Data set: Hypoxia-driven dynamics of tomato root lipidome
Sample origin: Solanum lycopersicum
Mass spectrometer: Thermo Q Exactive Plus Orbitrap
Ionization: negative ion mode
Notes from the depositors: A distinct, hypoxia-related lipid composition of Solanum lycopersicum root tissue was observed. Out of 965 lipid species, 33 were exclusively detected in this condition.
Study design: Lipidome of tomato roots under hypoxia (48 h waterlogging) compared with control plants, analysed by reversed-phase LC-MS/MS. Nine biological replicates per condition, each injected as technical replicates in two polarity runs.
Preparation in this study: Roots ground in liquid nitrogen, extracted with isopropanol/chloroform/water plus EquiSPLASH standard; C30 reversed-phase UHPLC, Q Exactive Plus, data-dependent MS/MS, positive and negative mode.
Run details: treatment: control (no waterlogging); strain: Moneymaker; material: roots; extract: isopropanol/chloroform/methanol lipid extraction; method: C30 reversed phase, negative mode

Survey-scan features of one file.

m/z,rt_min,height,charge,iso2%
985.8077,28.06,7.5e4,1,-
753.7131,28.12,3.5e5,1,13
520.9099,28.12,6.8e4,-,-
112.9458,28.14,1.9e5,-,-
112.9976,28.20,5.4e4,-,-
293.0492,28.22,1.5e5,-,-
144.0266,28.22,1.2e5,-,-
188.8870,28.22,1.1e5,-,-
184.8890,28.22,9.7e4,-,-
264.9344,28.22,9.2e4,-,-
186.1128,28.22,8.0e4,-,-
192.8896,28.22,6.7e4,-,-
186.8872,28.22,6.6e4,-,-
189.8882,28.22,6.5e4,-,-
281.8982,28.22,5.6e4,-,-
165.8363,28.25,1.7e5,-,-
129.9745,28.25,9.1e4,-,-
251.8851,28.25,5.5e4,-,-
280.8983,28.27,4.0e5,-,-
158.8921,28.27,6.2e4,-,-
210.9158,28.30,1.4e5,-,-
397.8887,28.38,1.1e5,-,-
767.7284,28.38,8.1e4,1,-
112.9450,28.44,1.9e5,-,-
113.0242,28.44,7.6e4,-,-
272.0194,28.46,1.3e5,-,-
319.8726,28.49,2.7e5,-,-
317.0058,28.49,1.6e5,-,-
321.8697,28.49,8.7e4,-,-
112.9802,28.51,2.3e5,-,-
246.8523,28.53,9.2e4,-,-
228.9823,28.53,5.3e4,-,-
250.8470,28.55,6.0e4,-,-
113.0228,28.58,2.3e5,-,-
781.7447,28.58,6.4e4,-,-
112.9804,28.64,2.1e5,-,-
195.0243,28.64,1.9e5,-,-
112.9463,28.64,1.5e5,-,-
241.8562,28.67,3.2e5,-,-
163.8393,28.67,2.2e5,-,-
243.8534,28.67,2.1e5,-,-
168.8352,28.67,1.4e5,-,-
285.0316,28.67,1.2e5,-,-
175.9803,28.67,7.7e4,-,-
236.9207,28.67,7.4e4,-,-
250.9646,28.67,6.0e4,-,-
268.8756,28.69,8.6e4,-,-
113.0230,28.72,2.2e5,-,-
146.9648,28.79,3.1e5,-,-
243.9528,28.79,1.4e5,-,-
795.7599,28.79,1.2e5,1,-
193.8786,28.79,6.5e4,-,-
103.9750,28.79,6.4e4,-,-
167.8332,28.79,6.1e4,-,-
170.8323,28.81,2.1e5,-,-
165.8363,28.81,2.1e5,-,-
234.9235,28.81,2.0e5,-,-
190.8585,28.81,1.8e5,-,-
170.9432,28.81,1.5e5,-,-
293.0491,28.81,1.4e5,-,-
172.8291,28.81,1.1e5,-,-
192.8558,28.81,9.4e4,-,-
196.8782,28.81,7.1e4,-,-
316.9476,28.81,6.0e4,-,-
103.0386,28.86,1.8e5,-,-
455.8476,28.94,8.9e4,-,-
112.9803,28.96,2.0e5,-,-
396.8910,28.96,6.4e4,-,-
248.8493,28.98,1.1e5,-,-
112.9458,29.01,1.9e5,-,-
348.8857,29.01,1.2e5,-,-
520.9100,29.09,7.3e4,-,-
112.9803,29.11,2.1e5,-,-
112.9458,29.11,1.9e5,-,-
121.0281,29.14,1.8e5,-,-
823.7912,29.16,6.6e4,-,-
112.9451,29.20,1.9e5,-,-
113.0236,29.28,2.0e5,-,-
112.9460,29.33,1.5e5,-,-
113.0226,29.40,2.1e5,-,-
112.9801,29.44,2.1e5,-,-
112.9460,29.44,1.7e5,-,-
252.8770,29.44,6.2e4,-,-
113.0233,29.47,2.3e5,-,-
258.8756,29.54,8.9e4,-,-
113.0225,29.57,2.1e5,-,-
113.0240,29.73,1.2e5,-,-
287.8661,29.78,4.2e5,-,-
338.8576,29.80,8.0e4,-,-
332.8549,29.80,6.8e4,-,-
150.8884,29.83,8.3e4,-,-
112.9804,29.85,2.2e5,-,-
255.8760,29.85,6.4e4,-,-
180.8587,29.89,2.2e5,-,-
177.8591,29.92,1.5e5,-,-
150.8884,29.92,8.6e4,-,-
143.0338,29.92,6.6e4,-,-
336.8556,29.95,1.8e5,1,-
182.8606,29.95,9.2e4,-,-
135.8935,29.97,8.6e4,-,-
